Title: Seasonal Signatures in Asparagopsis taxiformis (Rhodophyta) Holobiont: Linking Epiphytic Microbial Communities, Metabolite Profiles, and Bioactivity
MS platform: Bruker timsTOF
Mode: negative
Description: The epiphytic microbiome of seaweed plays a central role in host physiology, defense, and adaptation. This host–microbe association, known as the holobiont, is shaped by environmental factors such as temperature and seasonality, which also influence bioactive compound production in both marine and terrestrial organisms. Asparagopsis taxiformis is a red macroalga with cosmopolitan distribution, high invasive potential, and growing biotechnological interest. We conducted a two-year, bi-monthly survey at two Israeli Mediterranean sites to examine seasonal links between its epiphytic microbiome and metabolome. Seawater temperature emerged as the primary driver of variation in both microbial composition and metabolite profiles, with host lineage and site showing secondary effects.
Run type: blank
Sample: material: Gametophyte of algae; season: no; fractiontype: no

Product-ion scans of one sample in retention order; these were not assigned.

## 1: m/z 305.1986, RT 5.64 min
mass         Intensity
219.088      999
220.090      453
244.985      234
289.168      978
290.170      515
305.200      614

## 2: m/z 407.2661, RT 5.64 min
mass         Intensity
389.255      999
390.257      147
391.226      53
407.266      339

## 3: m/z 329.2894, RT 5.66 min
mass         Intensity
221.153      66
311.280      106
312.281      59
313.254      53
329.288      999

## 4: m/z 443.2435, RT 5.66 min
mass         Intensity
365.165      999
366.170      205
384.173      172
411.157      172

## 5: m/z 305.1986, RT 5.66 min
mass         Intensity
219.088      999
220.089      173
289.157      229
289.169      620

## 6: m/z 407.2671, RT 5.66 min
mass         Intensity
152.967      43
389.255      999
390.259      287
391.262      74
407.264      318

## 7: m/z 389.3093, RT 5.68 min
mass         Intensity
327.184      999

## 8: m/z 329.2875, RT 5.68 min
mass         Intensity
311.277      77
313.257      106
314.255      35
329.289      999

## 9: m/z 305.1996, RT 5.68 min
mass         Intensity
163.078      360
219.088      999
220.090      288
277.093      264
289.167      639
305.199      730

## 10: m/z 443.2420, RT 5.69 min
mass         Intensity
113.061      175
174.952      204
365.165      999
366.170      412
425.126      200

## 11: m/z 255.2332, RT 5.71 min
mass         Intensity
255.234      999

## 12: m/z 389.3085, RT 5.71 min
mass         Intensity
236.107      999
329.291      923

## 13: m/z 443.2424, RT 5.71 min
mass         Intensity
365.164      999

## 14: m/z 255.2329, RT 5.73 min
mass         Intensity
255.232      999

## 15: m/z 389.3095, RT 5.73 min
mass         Intensity
329.289      999

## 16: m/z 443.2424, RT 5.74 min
mass         Intensity
365.166      999
366.167      376
367.160      445
425.133      465

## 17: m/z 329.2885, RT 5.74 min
mass         Intensity
221.157      24
311.277      88
313.257      97
329.288      999

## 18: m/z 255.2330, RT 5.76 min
mass         Intensity
255.232      999

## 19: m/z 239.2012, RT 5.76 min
mass         Intensity
221.065      999
221.072      850

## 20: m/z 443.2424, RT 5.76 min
mass         Intensity
365.167      999
366.168      400
425.131      339
426.133      255

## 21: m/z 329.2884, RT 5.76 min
mass         Intensity
295.246      35
311.276      212
313.256      58
329.289      999

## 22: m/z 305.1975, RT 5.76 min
mass         Intensity
219.087      999
220.089      195
289.164      458
290.168      186
305.197      480

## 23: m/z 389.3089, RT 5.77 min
mass         Intensity
329.290      999
330.314      770

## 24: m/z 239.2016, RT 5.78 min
mass         Intensity
221.068      971
239.201      999

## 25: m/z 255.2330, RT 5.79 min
mass         Intensity
255.233      999

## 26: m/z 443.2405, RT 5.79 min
mass         Intensity
365.164      999
366.167      290
425.131      510

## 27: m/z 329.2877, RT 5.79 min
mass         Intensity
311.277      111
312.278      39
313.256      73
329.287      999

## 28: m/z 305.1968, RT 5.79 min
mass         Intensity
219.089      999
220.088      149
289.165      330
290.168      227
305.195      405

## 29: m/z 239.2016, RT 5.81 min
mass         Intensity
221.068      487
239.202      999

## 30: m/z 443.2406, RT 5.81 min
mass         Intensity
365.163      999

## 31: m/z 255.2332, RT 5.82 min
mass         Intensity
255.233      999

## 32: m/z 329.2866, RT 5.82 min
mass         Intensity
311.279      54
312.283      28
313.255      65
329.287      999

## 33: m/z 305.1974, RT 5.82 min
mass         Intensity
145.067      141
219.087      999
289.165      461
305.197      557

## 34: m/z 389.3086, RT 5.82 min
mass         Intensity
329.287      999

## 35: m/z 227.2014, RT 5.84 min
mass         Intensity
227.202      999

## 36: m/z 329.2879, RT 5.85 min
mass         Intensity
188.939      33
311.277      84
312.276      29
313.255      99
329.287      999

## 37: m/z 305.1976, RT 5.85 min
mass         Intensity
219.087      999
289.165      735
290.168      198
305.196      564

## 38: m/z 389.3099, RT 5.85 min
mass         Intensity
329.295      885
330.294      999

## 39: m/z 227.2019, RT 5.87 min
mass         Intensity
227.202      999

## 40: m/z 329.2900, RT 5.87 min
mass         Intensity
311.275      86
312.281      26
313.258      124
314.259      29
329.288      999

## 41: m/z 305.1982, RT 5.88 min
mass         Intensity
219.089      999
220.089      316
289.167      488
290.165      73
305.197      550

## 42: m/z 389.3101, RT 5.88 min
mass         Intensity
328.180      999
329.285      908

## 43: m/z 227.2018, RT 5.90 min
mass         Intensity
227.202      999

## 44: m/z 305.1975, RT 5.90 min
mass         Intensity
161.101      102
219.088      999
220.089      199
289.167      488
305.195      320

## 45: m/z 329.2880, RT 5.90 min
mass         Intensity
311.279      79
312.279      40
313.252      81
314.263      46
329.288      999

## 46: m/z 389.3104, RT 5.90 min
mass         Intensity
227.202      519
329.289      999

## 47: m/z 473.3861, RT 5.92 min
mass         Intensity
126.904      380
219.087      228
354.864      206
412.224      239
457.347      244
473.390      999

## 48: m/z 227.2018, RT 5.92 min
mass         Intensity
227.202      999

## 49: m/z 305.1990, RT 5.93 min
mass         Intensity
219.088      999
220.083      140
289.168      970
290.168      365
305.196      389

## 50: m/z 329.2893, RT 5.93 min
mass         Intensity
221.156      23
311.279      77
313.259      75
314.260      26
329.288      999

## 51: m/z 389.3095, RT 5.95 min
mass         Intensity
329.284      999

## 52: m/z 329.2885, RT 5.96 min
mass         Intensity
295.245      34
311.278      122
312.282      38
313.258      70
314.260      24
329.288      999

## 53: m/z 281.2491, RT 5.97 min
mass         Intensity
281.249      999

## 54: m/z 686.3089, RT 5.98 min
mass         Intensity
312.295      666
641.571      999

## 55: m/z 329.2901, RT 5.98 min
mass         Intensity
104.021      21
282.255      22
311.277      76
313.258      64
329.288      999

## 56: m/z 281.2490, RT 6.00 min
mass         Intensity
281.247      999
281.263      218

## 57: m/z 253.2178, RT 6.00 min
mass         Intensity
253.218      999

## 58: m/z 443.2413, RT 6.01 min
mass         Intensity
365.162      999

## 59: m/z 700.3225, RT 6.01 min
mass         Intensity
264.986      146
312.136      129
312.291      737
313.295      126
476.279      176
496.283      222
516.293      183
641.573      999
642.569      279

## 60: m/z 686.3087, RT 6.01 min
mass         Intensity
476.278      721
641.575      999

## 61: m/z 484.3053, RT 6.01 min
mass         Intensity
115.017      198
125.020      129
312.293      999
313.296      143
404.271      129

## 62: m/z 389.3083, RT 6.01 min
mass         Intensity
306.196      999

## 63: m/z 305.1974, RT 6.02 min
mass         Intensity
203.056      165
219.087      996
220.090      264
289.165      999
290.168      217
305.199      622

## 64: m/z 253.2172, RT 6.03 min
mass         Intensity
253.217      999

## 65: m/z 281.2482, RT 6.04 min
mass         Intensity
281.234      257
281.246      999

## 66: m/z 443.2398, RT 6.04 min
mass         Intensity
365.162      999

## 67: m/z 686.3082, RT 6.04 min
mass         Intensity
312.291      840
354.306      477
641.574      999

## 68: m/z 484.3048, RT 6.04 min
mass         Intensity
312.295      999

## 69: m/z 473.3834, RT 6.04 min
mass         Intensity
219.089      166
387.277      132
473.387      999

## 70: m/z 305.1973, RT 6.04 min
mass         Intensity
145.065      113
219.088      999
220.087      260
237.094      87
289.167      837
290.169      120
305.199      520

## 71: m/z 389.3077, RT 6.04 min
mass         Intensity
329.281      999

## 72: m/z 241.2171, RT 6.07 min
mass         Intensity
222.066      82
241.217      999

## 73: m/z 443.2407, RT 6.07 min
mass         Intensity
112.986      999
365.161      666

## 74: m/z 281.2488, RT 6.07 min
mass         Intensity
281.240      527
281.248      999

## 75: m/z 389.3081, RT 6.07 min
mass         Intensity
329.285      999

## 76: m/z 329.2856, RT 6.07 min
mass         Intensity
257.235      23
295.246      23
311.275      177
313.258      111
314.259      28
329.288      999

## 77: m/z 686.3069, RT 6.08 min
mass         Intensity
126.902      877
312.288      999
641.578      958

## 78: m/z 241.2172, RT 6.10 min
mass         Intensity
241.217      999

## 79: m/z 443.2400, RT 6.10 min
mass         Intensity
365.169      859
409.271      999

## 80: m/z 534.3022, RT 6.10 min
mass         Intensity
126.905      794
135.009      122
219.088      105
312.291      726
313.294      310
473.386      999
474.387      535

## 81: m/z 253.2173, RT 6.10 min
mass         Intensity
253.217      999

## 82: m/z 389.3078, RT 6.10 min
mass         Intensity
330.291      999

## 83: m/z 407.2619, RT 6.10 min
mass         Intensity
152.969      47
389.256      999
390.261      323
407.267      435

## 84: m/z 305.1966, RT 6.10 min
mass         Intensity
143.092      60
203.057      74
219.089      999
220.092      157
289.166      401
290.170      162
305.198      275

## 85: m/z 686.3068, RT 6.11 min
mass         Intensity
641.570      999

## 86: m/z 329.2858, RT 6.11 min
mass         Intensity
193.113      27
269.245      20
295.247      21
311.279      93
312.279      48
313.255      157
314.253      33
329.287      999

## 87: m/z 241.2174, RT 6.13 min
mass         Intensity
241.218      999

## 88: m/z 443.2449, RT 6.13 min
mass         Intensity
112.984      802
223.029      802
281.248      718
407.266      999
425.134      577

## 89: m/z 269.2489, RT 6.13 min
mass         Intensity
269.249      999

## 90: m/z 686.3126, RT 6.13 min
mass         Intensity
357.272      398
641.574      999
642.571      730

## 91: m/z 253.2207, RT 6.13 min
mass         Intensity
209.256      63
253.217      999

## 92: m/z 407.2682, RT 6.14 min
mass         Intensity
152.969      83
389.024      47
389.255      999
390.232      39
390.258      364
391.233      46
407.266      318

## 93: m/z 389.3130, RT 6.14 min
mass         Intensity
329.286      999
353.302      628

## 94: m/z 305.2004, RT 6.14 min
mass         Intensity
219.087      999
220.091      167
289.167      483
290.166      148
305.199      565

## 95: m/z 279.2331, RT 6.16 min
mass         Intensity
279.234      999

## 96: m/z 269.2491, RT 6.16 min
mass         Intensity
269.250      999

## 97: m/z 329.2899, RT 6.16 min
mass         Intensity
284.270      26
311.277      107
313.255      53
314.262      33
329.289      999

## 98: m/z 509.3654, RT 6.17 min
mass         Intensity
126.904      975
226.009      999

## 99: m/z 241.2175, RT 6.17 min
mass         Intensity
241.218      999
241.491      21

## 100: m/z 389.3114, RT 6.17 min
mass         Intensity
329.294      999
